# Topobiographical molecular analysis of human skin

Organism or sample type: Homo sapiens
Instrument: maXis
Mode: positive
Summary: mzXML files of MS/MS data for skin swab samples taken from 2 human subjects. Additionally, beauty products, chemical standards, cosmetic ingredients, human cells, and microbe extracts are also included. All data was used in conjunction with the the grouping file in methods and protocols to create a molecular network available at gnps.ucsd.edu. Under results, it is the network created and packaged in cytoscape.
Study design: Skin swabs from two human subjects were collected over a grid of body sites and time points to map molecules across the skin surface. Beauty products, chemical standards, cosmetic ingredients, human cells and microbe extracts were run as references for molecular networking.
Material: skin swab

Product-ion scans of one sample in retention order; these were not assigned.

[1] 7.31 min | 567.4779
283.262	100
133.085	30
284.266	25
564.872	15
177.114	15
556.344	11
161.117	9
329.303	9
241.131	8
239.238	8
353.217	8
113.131	7
375.192	7
285.274	7
556.852	7
565.877	7
507.279	7
305.161	6
543.319	6
351.256	6
327.197	5
95.051	5

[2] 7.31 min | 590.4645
283.262	100
284.266	43
587.379	19
177.113	14
133.086	11
285.276	10
578.873	10
252.126	9
586.877	9
587.485	9
586.347	8
311.297	8
588.386	8
239.237	7
579.369	7
587.883	7
578.375	6
209.104	6
199.183	6
155.095	5
226.231	5
393.187	5

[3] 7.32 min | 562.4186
283.264	100
553.875	36
556.350	19
284.267	17
554.375	16
556.856	9
554.878	8
555.381	6
557.350	5
133.084	3
129.051	3
111.045	3
285.271	3
177.111	3
199.098	3
175.091	2
95.084	2
109.101	2
503.249	2

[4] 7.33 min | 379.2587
250.086	100
232.077	38
204.080	27
203.072	20
177.069	16
251.090	14
233.075	12
205.079	10
151.068	7
170.995	7
147.046	6
208.073	6
314.686	6
315.289	6
377.340	6
142.126	6
176.062	6
362.205	6
105.033	5
252.090	5
358.179	5
129.032	5

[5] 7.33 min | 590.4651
283.263	100
284.268	55
587.378	37
311.291	35
588.378	33
586.875	27
587.878	21
262.138	21
579.884	19
580.373	19
578.370	19
297.148	18
501.373	18
133.087	17
155.097	17
556.362	17
481.261	16
177.118	16
98.109	15
207.787	15
179.112	15
252.126	15

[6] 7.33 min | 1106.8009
283.263	100
284.266	22
133.085	3
752.385	3
1051.133	3
1090.730	3
913.459	3
95.082	3
103.078	2
357.190	2
444.252	2
787.195	2
918.845	2
369.086	2
889.421	2
99.048	2
125.063	2
282.253	2
471.235	2
491.301	2
504.378	2
655.250	2

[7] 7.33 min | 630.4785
283.263	100
628.498	47
284.266	36
312.298	24
133.085	23
625.740	21
621.937	19
626.769	15
628.929	15
628.431	15
221.139	15
311.294	15
622.927	13
626.424	13
278.097	12
545.325	12
625.418	11
608.373	11
211.122	10
520.299	10
611.766	10
620.085	10

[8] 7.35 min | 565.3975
283.263	100
562.887	40
562.387	36
284.267	23
554.375	12
556.854	10
563.387	10
563.894	10
556.349	9
554.879	9
553.870	8
557.353	6
133.085	6
99.043	4
437.233	4
285.273	4
155.069	3
261.120	3
111.044	3
555.381	3
435.221	3
177.113	3

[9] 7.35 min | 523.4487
283.263	100
284.266	29
177.109	12
327.202	8
283.175	8
133.087	8
285.280	8
263.148	6
286.277	6
512.324	5
328.210	5
349.181	5
219.125	5
479.396	5
261.134	5
117.089	4
175.097	4
122.067	4
222.144	4
118.095	4
241.147	4
483.192	4

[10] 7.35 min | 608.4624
283.263	100
284.265	24
599.912	9
602.398	9
606.415	9
605.712	9
177.115	9
133.084	8
605.391	7
365.133	7
600.424	7
606.926	7
602.890	7
311.292	6
600.913	6
459.113	6
592.410	6
604.748	5
338.259	5
592.275	5
600.353	5
135.100	5

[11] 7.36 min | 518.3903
283.264	100
509.848	37
510.351	27
512.327	24
284.268	15
512.829	12
510.856	10
513.330	6
239.236	4
99.048	3
129.056	3
337.699	3
327.292	3
177.114	2
133.086	2
285.266	2
124.083	2
111.045	2
218.103	2
465.830	2
511.357	2

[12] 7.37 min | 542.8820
283.264	100
540.447	46
540.876	40
540.376	36
534.338	23
531.864	22
284.267	22
541.372	16
534.846	13
532.365	11
523.423	11
285.270	7
133.085	7
533.372	6
122.065	6
327.202	6
311.288	6
347.183	5
525.426	5
533.877	5
532.863	4
272.171	4

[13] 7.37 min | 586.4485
283.263	100
284.269	28
577.904	19
578.396	16
583.385	14
584.396	10
311.297	10
584.465	9
285.267	8
133.087	8
581.391	8
583.901	7
580.382	6
333.186	5
155.105	5
177.114	5
317.242	5
563.415	4
499.097	4
583.707	4
583.813	4
584.906	4

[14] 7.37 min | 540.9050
283.262	100
531.860	18
284.268	16
534.339	15
532.364	10
532.867	10
523.417	9
534.839	9
533.877	7
177.115	6
133.087	6
109.098	5
239.237	5
375.740	5
524.427	5
287.148	4
315.678	4
327.210	4
329.194	4
412.738	4
194.065	4
535.351	4

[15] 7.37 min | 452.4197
435.368	100
239.148	39
436.371	33
133.085	21
437.375	9
285.280	9
177.110	7
240.151	6
329.302	5
391.337	4
241.253	4
117.093	3
157.121	3
347.311	3
408.343	3
198.231	3
433.905	3
141.165	2
214.961	2
221.138	2
197.224	2
286.290	2

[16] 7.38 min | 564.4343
283.263	100
555.890	26
284.267	14
556.392	12
558.370	10
558.871	5
556.892	5
562.385	5
133.087	4
349.258	3
177.109	3
554.382	2
562.889	2
562.785	2
285.270	2
175.131	2
176.138	2
559.366	2

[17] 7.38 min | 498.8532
283.262	100
496.422	43
284.266	41
490.314	37
487.836	27
496.349	24
490.818	20
496.852	19
479.398	19
497.351	11
488.840	11
488.336	10
285.270	9
133.085	7
480.397	6
491.313	6
491.810	5
489.870	4
155.072	4
99.045	3
386.256	3
479.334	3

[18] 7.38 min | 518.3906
283.262	100
509.848	52
510.346	35
512.329	30
512.823	19
513.325	13
133.085	12
111.042	10
284.266	10
511.859	10
510.848	9
303.142	6
513.831	6
393.704	6
274.142	5
516.628	5
362.192	5
413.299	5
415.355	5
89.062	5
371.233	5
515.021	5

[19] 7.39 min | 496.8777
283.263	100
490.313	25
490.812	20
487.834	19
284.268	18
479.395	13
488.338	13
488.838	9
412.784	5
239.237	5
491.809	5
491.317	4
480.398	4
371.720	3
113.060	3
230.154	3
253.131	3
263.161	3
95.088	3
327.205	3
134.090	3
204.081	3

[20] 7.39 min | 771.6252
173.154	100
231.195	90
289.236	31
115.112	29
174.154	25
117.089	18
347.285	18
233.177	18
311.296	18
175.134	14
483.351	14
159.141	12
217.179	11
232.198	11
235.819	10
373.750	10
252.815	10
302.187	10
353.210	10
372.747	9
350.880	9
141.109	9

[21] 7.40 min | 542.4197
283.263	100
533.877	26
284.266	24
534.379	15
536.355	11
133.086	7
536.857	6
540.448	4
534.882	4
540.376	4
535.375	3
540.881	3
463.249	3
131.072	2

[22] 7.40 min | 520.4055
283.263	100
511.863	39
284.265	19
512.364	17
514.343	15
512.865	10
514.845	9
133.086	4
377.221	3
177.110	3
510.347	3
515.330	3
513.362	2
436.850	2
517.315	2
514.297	2

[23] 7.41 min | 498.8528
283.263	100
284.263	23
490.826	21
487.833	20
490.308	18
131.070	15
489.850	15
496.341	15
488.341	14
492.326	13
496.385	11
339.206	9
135.102	9
296.186	9
413.279	8
496.423	8
285.275	7
457.297	7
277.719	7
314.196	7
491.857	7
393.238	7

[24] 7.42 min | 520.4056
283.263	100
511.864	35
514.342	26
284.266	26
512.368	22
512.864	7
514.845	7
133.086	4
285.271	3
513.370	2

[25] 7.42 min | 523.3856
283.263	100
520.878	44
520.375	35
284.266	32
512.365	28
511.862	22
514.342	17
512.869	9
521.382	9
521.881	7
133.084	7
514.843	6
515.340	5
177.110	4
239.235	4
285.266	3
515.843	3
333.190	3
395.216	3
377.221	3
399.250	3
430.258	3

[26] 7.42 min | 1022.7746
283.263	100
284.266	18
1005.686	5
935.580	5
133.085	4
840.377	4
309.233	4
962.576	4
1007.699	4
809.089	4
1020.079	4
1006.693	4
515.267	3
855.016	3
1018.679	3
1020.582	3
923.854	3
221.139	3
287.141	3
464.188	3
902.401	3
953.401	3

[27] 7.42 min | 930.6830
283.263	100
284.266	18
913.618	17
847.543	9
117.093	6
380.041	6
421.243	6
515.260	6
914.609	6
867.554	6
224.065	5
260.979	5
863.906	5
761.537	5
923.431	5
366.136	5
393.033	5
605.762	5
743.197	5
796.090	5
506.005	4
594.206	4

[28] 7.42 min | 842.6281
283.262	100
284.266	16
825.554	8
826.563	7
99.043	3
281.255	3
841.091	3
358.688	3
177.114	2
309.880	2
743.956	2
95.085	2
262.143	2
265.158	2
272.200	2
840.485	2

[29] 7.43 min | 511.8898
283.262	100
284.265	14
500.818	12
397.272	11
133.086	10
314.803	10
501.309	10
508.829	9
487.822	9
500.304	8
509.237	8
509.324	8
163.122	7
361.744	7
329.728	7
295.680	7
489.281	6
503.847	6
275.870	6
289.159	6
310.948	6
340.717	6

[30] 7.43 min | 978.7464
283.263	100
284.267	20
891.563	5
285.269	5
962.670	4
961.666	4
413.321	4
133.086	3
976.518	2

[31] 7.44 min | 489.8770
283.263	100
413.322	31
391.343	31
284.266	30
408.368	16
488.278	9
479.815	9
133.085	9
392.343	9
409.371	8
482.357	7
276.157	7
338.924	7
117.054	6
287.175	6
348.771	6
370.729	6
484.337	6
177.120	6
226.049	6
465.362	6
481.824	6

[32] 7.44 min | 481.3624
283.263	100
284.268	29
478.829	27
470.815	21
479.333	17
470.313	10
479.827	8
471.320	6
221.141	6
239.235	4
243.154	4
362.236	4
303.179	4
243.113	4
285.264	4
283.170	4
355.235	4
456.229	4
479.296	4
102.056	3
471.822	3
196.080	3

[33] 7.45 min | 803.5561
284.266	100
283.263	81
800.570	63
311.294	62
801.570	40
312.303	32
547.278	32
799.553	32
797.525	27
782.527	26
797.022	26
798.038	26
799.996	26
167.133	24
766.969	22
221.142	21
459.309	21
479.810	21
548.273	21
783.818	21
801.073	21
416.823	20

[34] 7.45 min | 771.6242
173.154	100
231.195	40
115.112	26
174.158	11
289.237	9
233.175	7
175.132	6
232.198	5
117.091	5
347.281	5
291.216	4
290.238	3
159.137	2
367.266	2

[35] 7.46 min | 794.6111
283.263	100
790.614	62
173.155	33
791.615	26
792.615	25
781.529	24
115.110	22
311.293	22

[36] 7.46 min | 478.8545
283.263	100
470.316	38
284.265	21
470.818	16
476.351	13
133.087	10
467.840	10
377.213	6
468.339	6
221.137	6
476.853	6
177.111	5
468.841	5
421.240	5
469.348	5
239.240	4
240.242	4
395.267	4
437.238	4
471.312	4
137.141	3
139.052	3

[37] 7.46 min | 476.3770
283.263	100
467.837	30
470.314	26
284.267	26
468.336	15
470.819	15
239.240	7
133.085	6
469.349	4
471.317	4
188.985	4
221.138	4
468.848	4
468.249	4
471.835	3
198.247	3
254.147	3
196.086	3
263.148	3
362.217	3
468.825	3
87.044	3

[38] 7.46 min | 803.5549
283.262	100
311.295	75
799.557	63
797.527	53
547.268	51
284.270	46
782.541	40
801.571	32
533.282	30
800.569	30
393.160	29
658.746	29
227.951	27
437.769	27
117.093	26
185.920	26
331.170	26
435.272	26
453.287	26
679.409	26
660.483	25
771.301	25

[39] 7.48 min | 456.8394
283.265	100
448.301	34
284.268	29
445.820	27
448.807	16
239.239	9
454.335	9
437.811	7
446.322	6
177.110	6
446.824	5
329.165	5
276.151	5
454.841	5
281.242	5
450.308	5
283.196	4
292.111	4
245.868	4
362.270	4
437.299	4
449.296	4

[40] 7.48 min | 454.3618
283.261	100
445.822	20
448.302	18
446.327	17
448.809	15
284.264	12
239.236	8
452.368	7
451.786	7
112.106	6
156.099	6
174.071	6
188.095	6
124.080	6
447.818	6
95.088	6
262.127	6
321.117	6
251.095	6
446.809	6
337.674	5
408.335	5

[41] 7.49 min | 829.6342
283.263	100
133.086	20
284.267	19
177.115	9
311.293	6
221.135	6
309.190	5
822.513	5
178.118	5
415.342	4
591.449	4
416.338	4
357.781	4
371.307	4
109.106	4
327.293	3
441.260	3
489.707	3
590.403	3
259.167	3
285.267	3
654.508	3

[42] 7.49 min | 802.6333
283.263	100
785.560	16
284.266	16
415.341	6
285.272	5
787.566	5
311.295	4
797.538	4
799.556	4
221.138	4
230.129	4
460.370	3
153.128	3
786.562	3
147.085	3
327.300	3
667.398	3
520.354	3
588.868	3
791.571	3
792.028	3
177.108	3

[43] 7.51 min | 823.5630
233.172	100
679.466	74
154.096	71
726.389	68
753.477	68
780.872	68
582.589	66
630.905	66
755.853	66
243.117	63
97.103	61
283.274	61
495.289	61
715.073	61
121.067	58
202.047	58
613.395	58
807.518	58
133.083	55
384.890	55
502.318	55
207.137	53

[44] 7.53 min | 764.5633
507.278	100
761.572	100
284.267	94
753.498	67
760.563	63
285.269	58
283.263	55
311.295	49
133.085	47
719.501	44
476.290	33
753.009	33
177.113	30
253.160	30
714.489	30
762.022	30
309.289	28
283.203	27
290.178	25
300.189	25
311.201	25
342.190	25

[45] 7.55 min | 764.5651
507.278	100
283.266	81
603.302	74
760.564	72
284.263	55
761.571	54
745.552	52
285.270	49
508.280	49
527.184	48
631.975	46
133.086	38
762.551	38
743.534	36
395.897	35
511.652	35
527.326	35
131.098	33
168.124	33
551.310	33
762.015	33
297.238	32

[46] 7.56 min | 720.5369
716.544	100
463.256	84
283.265	83
343.755	62
717.548	54
311.293	41
285.273	38
351.976	38
655.745	38
273.199	33
708.851	33
339.115	32
381.939	32
485.301	31
502.385	31
124.083	30
160.086	30
250.205	30
346.222	30
470.278	30
541.370	30
626.394	30

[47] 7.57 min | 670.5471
283.264	100
653.484	23
284.265	22
654.488	11
133.085	5
545.406	5
95.084	4
589.433	4
177.107	4
285.272	4
415.345	4
389.322	3
668.977	3
298.164	3
565.427	3
345.227	3
188.104	3
217.141	3
667.479	3
484.504	3
374.831	3
213.140	2

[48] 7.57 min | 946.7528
215.161	100
944.683	83
157.123	75
445.285	52
389.294	48
297.279	46
233.175	44
892.556	44
943.917	44
943.991	44
159.137	42
397.017	42
915.691	42
930.659	42
115.075	40
273.218	40
295.318	40
494.122	40
700.754	40
735.473	40
944.136	40
337.109	35

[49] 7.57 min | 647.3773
337.103	100
638.454	47
113.136	40
151.040	40
567.443	40
188.106	39
567.376	39
174.103	37
528.391	37
232.130	36
193.047	34
600.387	34
248.773	33
288.953	33
235.203	31
280.180	31
266.104	30
285.204	30
514.886	30
581.644	30
606.223	30
616.319	30

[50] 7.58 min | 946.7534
215.166	100
273.207	80
157.124	62
943.987	48
944.655	48
117.096	46
232.112	46
929.675	45
407.303	43
773.727	43
930.083	43
465.337	41
943.519	41
283.267	38
349.261	38
738.554	38
443.210	36
564.411	36
944.075	36
125.974	34
233.178	34
657.471	34

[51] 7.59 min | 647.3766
527.392	100
283.116	64
133.085	62
337.106	51
568.450	48
347.254	46
239.087	43
439.334	43
330.707	38
432.915	38
643.699	37
265.106	35
335.267	35
348.218	35
349.247	35
393.211	35
419.287	35
527.202	35
565.361	35
601.347	35
141.116	33
266.113	33

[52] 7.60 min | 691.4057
571.416	100
572.420	52
133.084	32
680.985	26
681.994	26
239.092	25
688.557	24
287.148	23
328.710	23
368.917	23
417.282	23
689.816	23
174.129	22
182.091	22
264.705	22
625.394	22
686.751	22
686.105	21
571.309	20
681.482	20
289.156	20
291.717	20

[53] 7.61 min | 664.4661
584.473	100
659.460	33
585.477	25
567.451	19
133.085	16
177.114	15
568.461	12
117.092	11
589.424	11
658.970	10
660.856	10
662.478	10
117.056	9
472.790	9
199.124	9
397.246	9
525.332	9
659.971	9
175.093	9
569.460	9
649.441	9
309.185	8

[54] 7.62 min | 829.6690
173.153	100
231.195	52
115.111	31
117.090	24
174.156	21
289.236	21
232.197	13
233.173	13
291.219	11
309.278	11
310.281	10
159.136	8
290.238	8
691.374	7
307.244	7
405.318	7
218.185	6
175.132	6
347.279	5
176.137	5
348.280	5
541.396	5

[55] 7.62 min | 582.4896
283.261	100
565.433	49
284.268	26
566.433	7
567.446	7
221.135	6
336.706	6
415.345	6
544.357	6
537.371	6
155.097	6
327.288	6
514.561	6
111.117	5
177.111	5
230.159	5
243.166	5
328.281	5
531.328	5
107.086	5
459.369	5
538.358	5

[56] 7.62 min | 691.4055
571.415	100
611.464	21
117.090	19
239.089	16
572.415	16
611.416	14
368.930	13
588.419	13
353.146	13
573.418	12
391.273	11
370.888	11
283.111	10
266.169	10
302.712	10
389.243	10
302.208	9
329.335	9
287.144	8
343.758	8
360.327	8
158.904	8

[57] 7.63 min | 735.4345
615.444	100
616.446	43
635.460	29
634.455	19
633.450	13
239.085	10
309.120	9
655.504	9
636.462	8
287.149	8
565.479	8
523.370	8
571.426	8
572.419	8
631.443	8
184.114	7
719.199	7
200.094	7
253.078	7
390.314	7
689.275	7
142.936	7

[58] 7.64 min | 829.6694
173.153	100
231.196	46
115.111	25
289.238	15
175.134	13
117.091	9
174.156	9
233.176	8
347.278	8
232.198	7
291.217	5
405.321	5
159.139	4
309.281	3
349.257	3
463.362	3
309.228	3
234.178	3
367.266	3
290.243	2
116.115	2
737.476	2

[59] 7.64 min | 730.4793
633.456	100
634.459	33
635.457	9
649.424	4
727.566	3
630.503	3
337.099	2
708.470	2
133.104	2
372.268	2
331.810	2
647.346	2
194.123	2

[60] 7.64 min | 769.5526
672.525	100
677.481	94
673.529	45
674.535	11
319.189	6
655.493	6
498.338	5
232.200	5
343.213	5
534.343	5
467.539	5
323.190	5
468.404	5
505.809	5
717.207	5
178.118	4
278.293	4
427.768	4
193.146	4
304.805	4
620.581	4
633.470	4

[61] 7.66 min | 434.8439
173.153	100
426.305	83
423.826	60
426.811	54
115.112	54
243.177	43
214.154	42
427.313	34
231.195	32
272.700	23
395.222	22
424.333	22
174.157	21
231.090	21
232.197	20
117.091	19
175.134	17
359.272	17
301.219	17
249.212	16
270.213	16
272.196	15

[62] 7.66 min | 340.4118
338.110	100
163.075	42
105.034	30
122.987	29
235.176	27
173.984	26
209.202	26
240.238	23

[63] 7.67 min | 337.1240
335.226	100
335.122	86
257.249	77
